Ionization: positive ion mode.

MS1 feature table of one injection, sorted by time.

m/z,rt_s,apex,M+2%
492.269,643,1.6e1,-
187.967,643,9.1e0,-
184.983,643,3.0e1,-
520.334,643,1.7e1,-
114.970,643,9.9e0,-
139.988,644,4.2e1,-
101.070,644,1.2e1,-
117.962,644,1.7e1,-
452.239,644,1.5e1,-
156.964,644,1.2e1,-
617.219,644,1.0e1,-
109.518,645,7.1e0,-
140.999,645,1.2e1,-
236.931,646,6.1e0,-
154.997,646,2.9e1,-
256.916,646,7.1e0,-
110.018,647,4.8e1,-
100.010,647,1.2e1,-
303.889,647,1.1e1,-
182.976,648,3.2e1,-
113.017,648,1.4e1,-
140.956,648,9.1e0,-
139.987,649,4.6e1,-
169.980,649,1.5e1,-
520.263,649,2.3e1,-
102.090,651,1.8e1,-
520.253,652,1.2e1,-
101.509,652,9.1e0,-
254.913,652,6.1e0,-
111.979,653,2.2e1,-
115.967,653,3.3e1,-
101.067,653,1.2e1,-
182.979,654,3.2e1,-
143.963,654,3.1e1,-
113.015,654,2.2e1,-
128.953,655,4.2e1,-
100.009,655,1.6e1,-
125.973,655,7.1e0,-
117.961,656,1.5e1,-
140.956,656,9.5e0,-
